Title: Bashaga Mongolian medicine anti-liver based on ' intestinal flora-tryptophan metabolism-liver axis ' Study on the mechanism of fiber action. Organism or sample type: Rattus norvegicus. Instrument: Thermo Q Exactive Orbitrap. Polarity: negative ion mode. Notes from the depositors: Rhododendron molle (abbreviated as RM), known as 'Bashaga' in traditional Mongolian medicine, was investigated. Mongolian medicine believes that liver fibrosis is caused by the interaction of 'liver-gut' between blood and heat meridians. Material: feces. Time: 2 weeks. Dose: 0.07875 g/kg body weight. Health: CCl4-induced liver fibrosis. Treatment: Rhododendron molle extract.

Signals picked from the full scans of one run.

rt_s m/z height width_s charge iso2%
128 297.7332 3.8e4 19 - -
128 186.8553 3.6e4 43 - -
128 120.8976 3.5e4 41 - -
128 241.7931 3.4e4 43 - -
128 174.8631 3.4e4 35 - -
128 209.9184 3.3e4 63 - -
128 223.8718 3.2e4 22 - -
128 256.8931 3.0e4 30 - -
128 229.9156 2.8e4 56 - -
128 278.9026 2.7e4 19 - -
130 182.9186 6.6e4 54 - -
130 205.8604 4.7e4 54 - -
130 290.9684 4.4e4 17 - -
130 228.8207 3.0e4 43 - -
130 338.1095 2.9e4 11 - -
132 146.9224 1.1e5 71 - -
132 210.0880 9.4e4 11 - -
132 194.9962 6.7e4 17 - -
132 232.8972 2.7e4 52 - -
134 234.8555 1.3e5 30 - -
134 204.8632 1.3e5 32 - -
134 215.8681 1.2e5 37 - -
134 161.8489 1.1e5 35 - -
134 202.9408 5.5e4 45 - -
134 261.8750 4.9e4 30 - -
134 246.8639 4.6e4 54 - -
134 144.8720 4.2e4 28 - -
134 247.8534 3.9e4 28 - -
134 326.8465 3.4e4 50 - -
134 168.9481 3.0e4 28 - -
134 174.0400 2.9e4 17 - -
134 259.9993 2.7e4 9 - -
134 288.9527 2.7e4 13 - -
136 222.8738 3.6e5 54 - -
136 251.8458 3.4e5 37 - -
136 226.8236 2.6e5 39 - -
136 178.8332 2.5e5 41 - -
136 245.9708 2.0e5 15 - -
136 232.8584 1.8e5 32 - -
136 226.8693 1.6e5 54 - -
